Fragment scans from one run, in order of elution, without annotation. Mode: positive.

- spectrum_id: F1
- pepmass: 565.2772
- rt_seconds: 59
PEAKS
59.0629   817
116.9665   181
177.1074   77
195.0345   652
310.9932   122
371.0544   1460
394.0890   91
449.1467   256
450.1407   98
487.3065   452
503.3138   103
504.9093   78
505.1399   78
505.3171   784
505.3444   175
509.2139   1059
509.2338   351
565.2766   9999
END

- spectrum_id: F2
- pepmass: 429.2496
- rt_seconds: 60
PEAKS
59.0629   3449
195.0378   1367
278.9164   272
369.1946   627
383.3340   3515
385.2284   1282
429.2436   9999
END

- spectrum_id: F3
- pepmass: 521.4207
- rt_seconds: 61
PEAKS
59.0627   341
189.1655   313
195.0336   521
195.0501   212
207.1723   455
218.1001   224
279.2429   254
317.1748   451
347.2961   1238
355.1014   215
373.3212   220
448.1497   402
467.3867   246
485.3923   725
503.3638   596
503.4056   256
504.2377   4790
521.4191   9999
END

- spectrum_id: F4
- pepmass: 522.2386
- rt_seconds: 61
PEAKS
260.9919   576
337.0212   1250
385.1615   256
393.0833   4179
449.1467   9999
505.2133   1020
522.2411   1268
END

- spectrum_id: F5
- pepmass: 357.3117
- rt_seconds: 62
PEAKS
59.0626   9999
176.9557   475
228.1454   540
256.9680   764
297.0070   411
339.2714   219
357.3091   5551
END

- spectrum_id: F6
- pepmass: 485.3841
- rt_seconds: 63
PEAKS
195.0366   749
205.1448   961
263.2412   617
334.2830   613
386.3437   660
390.3376   663
404.3599   4924
414.3253   911
414.3458   5351
421.3721   688
422.3620   1793
432.3568   9999
449.3548   901
450.3630   6552
450.3914   973
467.3675   1402
468.3758   8134
485.3909   1601
END

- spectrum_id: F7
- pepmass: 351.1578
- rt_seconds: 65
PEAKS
133.0287   319
149.0251   677
165.0694   267
178.0784   555
193.0652   9735
202.0777   591
203.0880   1382
205.1003   595
221.0927   2060
231.0816   1791
232.9816   635
233.0576   1481
233.1040   423
259.0743   2834
277.0843   9999
295.1021   238
319.2193   743
351.1580   1817
END

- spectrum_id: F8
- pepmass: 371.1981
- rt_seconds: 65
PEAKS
59.0631   8783
83.0498   253
114.9552   1190
116.9680   3385
129.0544   1260
175.0151   4535
195.0353   6226
232.9747   1694
259.0696   3125
268.2630   681
268.9438   2274
280.1045   5569
311.1799   2446
315.1364   7560
329.0040   1509
371.1933   9999
END

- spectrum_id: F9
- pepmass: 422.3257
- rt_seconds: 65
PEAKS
67.0536   116
85.0302   296
123.1162   210
144.1044   227
293.0291   648
293.0460   81
349.0945   2544
354.1190   267
377.2572   689
387.2862   279
405.1626   2326
405.2972   95
405.3166   143
422.3246   9999
END

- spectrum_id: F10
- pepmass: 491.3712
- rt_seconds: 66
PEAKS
59.0631   600
195.0436   191
295.2415   282
357.3084   310
377.2627   319
379.1683   799
387.2565   727
389.2286   567
403.3537   1402
431.0249   171
431.2441   1734
432.2072   256
432.2238   1509
437.3411   1088
455.3390   438
455.3601   292
473.3698   2234
491.3700   9999
END

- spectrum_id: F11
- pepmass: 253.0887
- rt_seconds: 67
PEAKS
59.0629   3996
88.9375   263
114.9527   378
116.9681   6528
134.9782   744
152.9884   292
180.0773   307
195.0359   9999
253.0884   1014
END

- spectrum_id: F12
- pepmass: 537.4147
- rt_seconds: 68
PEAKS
195.0346   1508
223.1743   1478
277.2168   1947
281.0454   2908
282.0531   1813
291.1626   1842
321.1905   1289
405.3669   1449
465.3663   1164
466.3694   1165
477.2590   1572
477.2945   1180
501.3874   2561
502.3970   9999
519.3991   8026
519.4385   1230
520.4102   1231
537.4169   3962
END

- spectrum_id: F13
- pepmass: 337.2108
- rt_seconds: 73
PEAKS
59.0626   9999
201.0459   260
216.9525   597
276.9131   225
279.0946   1889
337.2156   2622
END

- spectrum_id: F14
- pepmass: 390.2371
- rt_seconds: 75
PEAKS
57.0723   505
111.0934   106
116.9683   1194
117.9712   289
134.9795   262
152.9924   120
195.0343   2082
196.0390   2156
222.1234   366
223.1055   96
263.2345   157
306.1813   3039
329.9673   263
330.0049   146
355.2869   486
372.0536   816
373.3064   234
390.2395   9999
END

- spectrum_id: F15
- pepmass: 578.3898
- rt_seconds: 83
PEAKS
104.1073   275
184.0735   1340
451.1664   425
502.3268   608
520.3411   9999
578.3954   1070
END

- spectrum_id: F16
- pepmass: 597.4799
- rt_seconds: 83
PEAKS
59.0630   2820
184.0771   581
361.2301   651
524.0897   2939
544.3199   799
580.1602   412
588.8903   623
597.4786   9999
END

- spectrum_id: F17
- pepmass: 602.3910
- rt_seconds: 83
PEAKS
104.1078   404
184.0731   1148
479.1824   228
526.3310   710
544.3394   9999
602.3901   1177
END

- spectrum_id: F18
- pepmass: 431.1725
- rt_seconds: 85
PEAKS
59.0633   298
83.0496   168
116.9693   562
134.9763   190
147.1153   174
195.0371   2125
215.1462   540
223.0476   244
237.0831   2607
243.0264   574
243.1693   191
279.1134   307
319.0503   548
319.0661   219
335.1880   674
375.1066   1527
413.3108   249
431.1740   9999
END

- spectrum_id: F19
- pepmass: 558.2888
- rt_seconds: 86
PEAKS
104.1069   349
162.9466   167
184.0837   164
294.0320   166
319.1931   716
345.2815   112
361.3045   153
443.1926   153
455.1782   129
462.9801   173
499.2226   1529
502.2544   1001
505.4224   946
523.4073   166
523.4358   1354
541.3943   281
541.4456   843
558.2885   9999
END

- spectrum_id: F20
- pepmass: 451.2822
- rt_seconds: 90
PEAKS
59.0631   8255
195.0392   1148
217.0183   660
271.1571   1691
331.1914   1903
365.2000   571
368.1810   573
390.9706   3583
391.1765   886
395.1116   705
405.3579   602
415.3555   2512
415.3739   685
433.3310   1088
433.3669   3110
433.3953   544
434.1633   3269
451.2839   9999
END

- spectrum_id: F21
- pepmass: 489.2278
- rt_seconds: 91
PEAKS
59.0634   2467
105.0709   1182
119.0509   506
195.0338   1973
211.1321   460
237.0810   974
267.1595   1275
295.1589   679
323.2538   650
341.1288   918
359.1380   428
383.1637   1769
385.2390   621
392.3466   1298
409.3793   366
472.3179   786
472.3842   1695
489.2262   9999
END

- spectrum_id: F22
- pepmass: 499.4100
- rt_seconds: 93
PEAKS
59.0625   4167
86.0958   591
184.0732   9999
185.0746   5614
186.0769   7423
187.0820   2574
195.0415   890
196.0506   595
373.9656   1643
428.3499   879
446.3668   1496
446.3773   897
464.3655   915
481.3328   2330
481.3463   621
481.3943   932
482.3727   622
499.4025   8543
END

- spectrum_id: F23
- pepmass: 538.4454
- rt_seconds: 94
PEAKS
223.1787   751
277.2193   868
279.2363   654
345.2733   485
359.2951   742
369.3145   501
371.2952   1346
391.3524   774
393.2923   1034
407.3129   855
458.3586   558
467.3821   2878
485.4006   2124
503.4074   9999
520.3929   1116
521.4016   1828
521.4221   5019
529.8837   450
END

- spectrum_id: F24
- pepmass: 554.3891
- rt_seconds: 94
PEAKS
184.0720   4392
478.3259   403
496.3370   9999
501.3969   232
519.4005   397
537.4128   310
554.3900   1046
END

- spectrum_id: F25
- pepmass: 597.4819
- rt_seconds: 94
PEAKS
59.0627   2323
104.1068   192
184.0689   128
195.0414   325
240.1020   258
267.1533   136
403.2105   134
477.2146   109
496.3586   148
524.1118   267
535.2854   693
535.3425   193
553.3026   157
561.3925   329
561.4976   197
579.3575   200
580.1562   160
597.4832   9999
END

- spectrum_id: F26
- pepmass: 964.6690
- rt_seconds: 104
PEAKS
459.2469   823
496.3398   1039
518.3209   9999
964.6600   1315
END

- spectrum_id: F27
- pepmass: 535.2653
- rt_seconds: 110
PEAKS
59.0627   1865
104.1070   58
195.0380   136
229.0038   57
255.1555   256
256.9650   58
414.9509   185
435.1656   79
475.2090   106
475.2996   79
476.2226   212
477.2215   93
479.2639   131
499.3857   88
500.3864   84
517.3879   125
518.3913   182
535.2694   9999
END

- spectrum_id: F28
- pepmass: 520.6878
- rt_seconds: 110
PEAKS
86.0975   693
104.1085   3526
125.0001   475
133.0863   588
146.9818   556
184.0721   9999
313.2722   631
315.2755   603
337.2745   1217
343.1865   786
459.2452   655
460.2583   2551
461.2509   6674
485.2596   1010
496.3510   454
502.3295   4378
502.3965   1542
503.3155   571
END

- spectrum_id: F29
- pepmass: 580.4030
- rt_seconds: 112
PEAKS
104.1072   235
184.0732   1338
504.3424   649
522.3544   9999
580.4034   1180
END

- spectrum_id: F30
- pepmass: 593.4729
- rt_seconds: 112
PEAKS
195.0330   1210
277.2171   1078
278.2120   1432
279.2295   3864
280.2372   3051
389.3378   788
450.3616   703
462.3695   696
464.3798   763
533.1791   1095
533.3503   2052
535.3412   1307
557.4459   4338
557.4854   782
558.4609   9594
575.4659   8041
576.4698   2261
593.4706   9999
END

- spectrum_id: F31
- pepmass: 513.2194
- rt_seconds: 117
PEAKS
146.8750   123
148.8869   275
184.0748   350
186.0751   184
232.9829   1330
250.9872   450
319.1912   1153
393.1843   156
453.1368   120
457.1489   5624
478.4005   234
496.4088   338
513.2180   9999
END

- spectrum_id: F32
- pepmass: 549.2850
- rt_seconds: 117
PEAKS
59.0619   1324
184.0700   497
185.0855   128
195.0369   241
196.0406   56
228.9987   193
319.1942   72
435.1656   414
485.2750   118
489.2985   89
490.2560   59
491.2328   179
532.3293   93
547.5110   157
549.2827   9999
END

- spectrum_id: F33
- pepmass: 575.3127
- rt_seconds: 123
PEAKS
59.0622   763
123.1177   84
139.1126   90
195.0333   424
277.2118   253
279.2295   889
297.2459   262
461.3488   653
473.2704   496
474.2671   662
513.2021   517
515.2182   1553
532.3248   351
533.3249   702
557.4251   538
557.4601   3459
575.3126   9999
END

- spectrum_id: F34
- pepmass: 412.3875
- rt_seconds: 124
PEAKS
59.0626   8617
100.1128   550
217.0176   1980
218.0224   2104
232.9822   862
250.9933   414
293.0025   908
352.0364   202
352.0467   202
354.3354   173
377.2374   239
377.3009   283
394.3360   183
395.2590   321
412.3891   9999
END

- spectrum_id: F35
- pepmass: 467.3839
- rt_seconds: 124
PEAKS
59.0628   2995
121.1009   315
195.0336   322
195.1398   200
264.1949   188
279.2354   465
280.2367   632
306.2581   223
330.2573   202
396.3301   214
404.3607   4621
409.3697   442
411.1136   226
414.3448   2315
432.3555   3083
449.3607   303
450.3622   1899
467.3851   9999
END

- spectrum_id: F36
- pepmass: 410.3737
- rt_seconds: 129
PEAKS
59.0627   5063
149.0231   1059
167.0338   149
352.3208   172
393.2289   303
393.3105   140
410.3724   9999
END

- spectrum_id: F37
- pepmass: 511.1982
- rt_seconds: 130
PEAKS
86.0978   445
104.1079   2173
105.1120   554
124.9998   656
184.0734   9999
185.0773   2721
258.1085   286
327.2859   227
328.2957   472
390.9706   269
455.1346   5306
493.3474   4503
511.1968   9320
END

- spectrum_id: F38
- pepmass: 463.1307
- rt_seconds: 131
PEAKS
195.0382   476
207.0232   545
207.0367   2344
223.0614   3564
225.0440   1136
265.0218   1356
267.0046   1114
281.0522   9999
297.0797   4211
315.0413   807
324.9784   819
345.2145   633
355.0692   5102
371.0970   1240
383.9789   890
417.3698   464
445.0144   479
446.1264   2159
END

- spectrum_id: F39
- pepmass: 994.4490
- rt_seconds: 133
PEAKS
321.0319   216
377.0917   2116
433.1539   5341
489.2141   9999
506.2417   2968
865.3023   1130
921.3587   666
977.4205   1252
994.4509   3613
END

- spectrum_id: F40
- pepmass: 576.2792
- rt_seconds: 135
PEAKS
88.0764   1293
195.0360   124
244.9964   130
319.1881   159
320.2054   218
321.0280   202
377.0911   842
433.1521   3979
453.1891   126
462.3704   115
489.2204   361
496.4277   159
516.1976   121
520.2191   162
558.4600   421
559.3923   274
559.4824   140
576.2838   9999
END

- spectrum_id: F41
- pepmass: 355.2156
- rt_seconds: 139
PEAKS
295.1939   9999
296.1945   269
313.2036   1788
355.2153   1014
END

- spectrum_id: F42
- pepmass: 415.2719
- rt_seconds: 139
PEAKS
295.1938   9999
313.2048   1914
355.2160   2705
373.2271   439
END

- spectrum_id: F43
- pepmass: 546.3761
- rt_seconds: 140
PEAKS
86.0972   313
146.9821   2137
341.3048   3614
487.2791   9999
544.5836   208
END

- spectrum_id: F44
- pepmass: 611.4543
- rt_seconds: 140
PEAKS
278.2176   224
279.2296   538
280.2358   383
295.0405   239
295.1942   9999
313.2036   2218
355.2136   1107
551.4327   8202
558.4526   850
569.4452   673
576.4667   1755
594.4763   1498
611.4602   558
END

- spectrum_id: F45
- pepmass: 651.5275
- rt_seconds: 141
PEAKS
59.0633   1448
124.9970   129
184.0735   1756
185.0751   736
321.1932   59
354.2306   311
372.2480   96
395.0700   228
395.0852   164
457.3051   106
457.3496   71
478.3264   72
591.3947   161
593.4707   915
607.3898   477
610.4852   163
617.4639   678
651.5268   9999
END

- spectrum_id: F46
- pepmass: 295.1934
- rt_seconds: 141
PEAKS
56.9667   96
71.9535   98
81.0700   58
116.9675   708
119.0150   71
134.9779   195
152.9952   94
169.0513   56
195.0362   1089
196.0386   121
197.0816   76
221.1227   80
237.0820   1057
277.2201   54
295.1935   9999
END

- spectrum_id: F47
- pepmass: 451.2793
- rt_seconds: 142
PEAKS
59.0629   3154
116.9706   286
195.0343   1291
295.1865   438
295.2003   1588
313.2088   935
390.9743   1827
392.2996   262
415.3395   538
433.3553   412
433.3714   825
434.1515   2201
451.2777   9999
END

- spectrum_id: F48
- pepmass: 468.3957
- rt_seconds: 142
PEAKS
133.0833   1495
177.1073   1463
197.1579   772
283.1748   3715
315.2869   781
327.2851   796
373.3534   850
389.3462   868
391.3579   2580
397.3466   1535
405.3643   997
405.3854   1977
415.3520   6020
433.2260   916
433.3401   687
433.3746   6591
451.3741   7529
468.4003   9999
END

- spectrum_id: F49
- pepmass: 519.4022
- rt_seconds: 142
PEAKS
239.1606   1578
262.9852   124
279.2411   127
295.1916   720
301.2104   425
303.2345   398
313.2128   270
322.0363   137
355.2231   144
377.0974   222
378.0885   857
434.1489   159
459.2024   1581
460.2622   654
484.3931   168
501.3960   341
502.2203   683
519.4014   9999
END

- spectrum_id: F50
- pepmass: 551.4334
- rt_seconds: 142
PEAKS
59.0623   490
184.0770   347
294.2614   334
295.1942   9999
313.2038   1980
491.2302   1235
533.4687   284
551.4361   7865
END

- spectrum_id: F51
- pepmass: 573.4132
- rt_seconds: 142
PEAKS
116.9676   753
195.0342   4965
217.0122   513
256.9600   558
317.0209   826
317.1783   1136
317.2089   620
453.1857   9999
471.2018   4084
513.1981   1051
513.3163   4336
537.4432   1345
538.3876   808
555.4430   1641
555.4680   273
END

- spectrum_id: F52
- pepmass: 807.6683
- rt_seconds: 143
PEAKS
295.1960   7328
313.2126   1219
489.2018   870
489.2224   979
490.2228   2800
491.2352   2398
550.1735   461
551.3314   1385
551.4233   9999
551.4562   1039
613.4455   2993
613.4572   731
747.3208   269
747.4551   403
749.4385   539
END

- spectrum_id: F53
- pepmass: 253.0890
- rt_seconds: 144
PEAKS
59.0629   3601
88.9376   220
114.9526   309
116.9683   6640
134.9779   442
152.9874   233
195.0360   9999
253.0893   1003
END

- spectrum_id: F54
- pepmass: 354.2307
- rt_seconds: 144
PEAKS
87.0448   856
99.0433   461
103.0731   2425
163.1316   739
175.1307   689
294.0282   1488
294.0524   397
295.1939   9999
313.2085   4492
319.1530   827
336.3110   849
337.3061   1276
354.2260   1307
END

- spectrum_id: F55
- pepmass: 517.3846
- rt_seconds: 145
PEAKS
167.0353   185
217.0248   159
223.0510   214
237.1473   1045
239.1572   713
243.1737   168
295.2189   185
303.2129   250
303.2383   281
369.1546   276
396.1512   143
405.1151   217
457.1841   153
458.2802   307
461.1752   1078
461.2095   154
499.4695   240
517.3860   9999
END

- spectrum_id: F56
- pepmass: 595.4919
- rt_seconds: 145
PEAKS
279.2339   759
297.2468   627
375.3628   804
391.3592   1490
401.1867   987
403.3591   478
405.3771   1216
421.3626   472
435.3450   1628
457.3484   474
477.3928   638
542.4515   631
559.4689   6098
560.4760   1916
560.5063   481
577.4793   9999
578.4820   674
595.4877   6528
END

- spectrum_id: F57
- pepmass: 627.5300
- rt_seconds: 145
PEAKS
59.0625   1643
104.1120   230
162.9446   52
525.3718   376
627.5286   9999
END

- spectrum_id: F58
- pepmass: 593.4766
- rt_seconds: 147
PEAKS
195.0347   359
279.2310   704
295.2297   406
389.3439   433
391.3537   377
399.3131   323
403.3563   985
404.3649   313
461.3587   396
533.3565   373
535.3481   354
539.4415   395
540.4509   765
557.4544   1138
558.4576   4450
575.4634   4677
576.4622   1600
593.4733   9999
END

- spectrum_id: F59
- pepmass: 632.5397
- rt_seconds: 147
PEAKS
184.0732   741
195.0349   492
245.2238   1122
253.0898   715
263.2308   748
281.2472   7582
299.2600   3750
317.2686   1643
487.2908   750
488.2806   1797
535.3546   1714
546.3458   511
547.3561   4104
574.3911   960
597.4299   519
597.5063   757
615.5146   9999
632.5425   1359
END

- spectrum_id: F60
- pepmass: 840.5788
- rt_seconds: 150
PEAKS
104.1077   504
184.0719   529
217.0154   460
487.2753   345
506.3616   1622
507.3737   937
524.3723   9999
525.3744   1372
543.3441   5751
543.8479   667
546.3535   5248
547.3595   1582
558.3087   1660
782.5942   437
822.4531   448
840.5860   2910
END

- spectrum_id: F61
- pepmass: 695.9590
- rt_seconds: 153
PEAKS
100.1123   459
104.1073   1361
184.0733   424
203.0090   465
262.0828   675
487.2825   644
546.3466   585
554.3356   4677
554.8364   9999
555.3387   557
562.3176   676
580.5339   1172
605.1837   478
606.1937   428
635.4424   683
636.4531   561
661.2271   357
695.9621   3867
END

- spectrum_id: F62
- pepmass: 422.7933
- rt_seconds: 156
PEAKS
104.1080   278
112.9911   263
162.9468   209
184.0732   1183
192.9572   337
240.1011   591
282.1628   250
296.0585   392
321.2098   9999
322.2132   1699
323.2270   1443
339.2219   1351
381.2344   754
422.7916   3811
END

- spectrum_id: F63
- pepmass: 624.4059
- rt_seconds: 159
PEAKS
59.0632   2590
184.0750   477
236.9873   180
399.3177   312
459.2233   502
479.1977   171
506.3017   263
524.3752   268
525.3790   1193
562.3058   1019
562.3336   370
564.3418   649
571.4644   280
589.4395   189
589.4696   663
607.4500   770
607.4974   385
624.4104   9999
END

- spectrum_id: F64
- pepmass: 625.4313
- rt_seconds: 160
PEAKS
59.0621   9999
104.1080   7791
237.0760   3048
237.0927   3921
309.2056   2487
371.2280   5451
431.1154   3525
431.1778   3525
459.2082   4244
487.3545   3747
503.1841   1904
521.2408   2906
563.3271   2014
565.1760   3026
565.2498   8069
567.3724   6065
583.4106   2050
607.4338   2091
END

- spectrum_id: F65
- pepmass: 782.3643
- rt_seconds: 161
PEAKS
184.0730   7953
217.0167   9509
441.9796   912
441.9989   2397
500.0169   970
588.3263   6581
588.3464   5528
637.3033   9999
638.3317   548
654.3324   1110
661.3020   2233
686.3622   1137
702.4341   576
722.1790   1750
722.3193   584
723.4597   5253
746.4681   4150
782.3581   5919
END

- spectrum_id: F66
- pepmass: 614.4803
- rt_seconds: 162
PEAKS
165.1665   328
245.2255   1285
263.2363   1693
279.2292   604
280.2365   842
281.2457   7636
299.2565   2822
317.2683   4992
407.3777   618
415.2555   521
423.3717   324
437.3582   542
515.4724   331
543.4828   445
561.4835   4836
579.4950   9999
597.5044   5200
614.4749   1647
END

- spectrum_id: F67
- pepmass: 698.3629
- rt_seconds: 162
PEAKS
59.0638   546
393.0644   189
526.1667   117
526.1957   351
581.2415   728
582.2405   1860
583.2488   200
635.4075   257
637.3068   988
638.3083   5659
638.4297   177
639.3029   285
659.2923   327
660.2834   147
698.3643   9999
END

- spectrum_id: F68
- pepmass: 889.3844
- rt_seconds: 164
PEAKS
59.0625   779
195.0353   2927
253.0891   9999
695.3560   2717
831.3251   308
889.3821   2365
END

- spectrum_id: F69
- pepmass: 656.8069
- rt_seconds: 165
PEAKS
337.0208   242
338.0255   207
394.0891   209
525.1785   444
526.1815   409
527.1858   896
581.2402   1810
582.2464   1045
583.2448   4045
584.2479   680
637.3011   5224
638.3080   525
639.3085   9999
640.3114   2141
654.3333   630
656.8085   1023
END

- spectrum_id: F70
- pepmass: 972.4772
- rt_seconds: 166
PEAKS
525.1806   231
581.2411   1373
637.3027   9999
654.3301   2142
972.4791   1683
END

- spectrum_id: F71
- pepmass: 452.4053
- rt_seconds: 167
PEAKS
59.0624   441
85.1031   212
89.0610   1435
133.0867   2633
177.1127   793
195.1225   321
239.1494   9187
258.2818   231
309.2149   328
310.2165   329
391.3420   256
392.2052   440
392.2235   682
399.3298   574
417.2213   234
417.3344   938
417.3724   440
435.3652   9999
END

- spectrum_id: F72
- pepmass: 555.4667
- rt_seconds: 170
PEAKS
59.0626   3222
223.0596   453
224.0683   284
267.0019   446
268.0032   186
281.0639   420
282.0428   446
355.0665   415
355.1117   172
356.0692   1546
371.1032   351
372.1003   1808
430.0903   142
497.2756   271
497.2892   220
497.3449   203
520.4501   346
555.4702   9999
END

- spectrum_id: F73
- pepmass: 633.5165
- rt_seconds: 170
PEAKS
59.0626   1379
241.0737   74
351.1887   104
353.1984   584
355.2198   441
371.2098   219
373.2321   300
492.3798   82
534.3629   96
548.3513   58
570.4199   88
571.1766   59
573.1685   59
575.3323   118
615.4474   134
616.4247   61
616.5052   76
633.5177   9999
END

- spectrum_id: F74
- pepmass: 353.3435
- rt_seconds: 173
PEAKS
59.0637   838
69.0709   251
116.9706   355
123.1181   277
135.1156   321
146.8724   1766
148.8879   2739
151.1492   355
191.1806   400
195.0336   862
232.9823   9999
233.9839   522
250.9931   2518
293.0046   7709
294.0104   811
311.0094   1644
335.0516   337
353.3414   6368
END

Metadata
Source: Homo sapiens
Study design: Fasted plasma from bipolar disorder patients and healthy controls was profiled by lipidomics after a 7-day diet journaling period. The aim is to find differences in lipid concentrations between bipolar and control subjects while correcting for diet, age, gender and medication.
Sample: method: positive mode QTOF; material: fasted plasma; clinical group: bipolar disorder (type I)
Study: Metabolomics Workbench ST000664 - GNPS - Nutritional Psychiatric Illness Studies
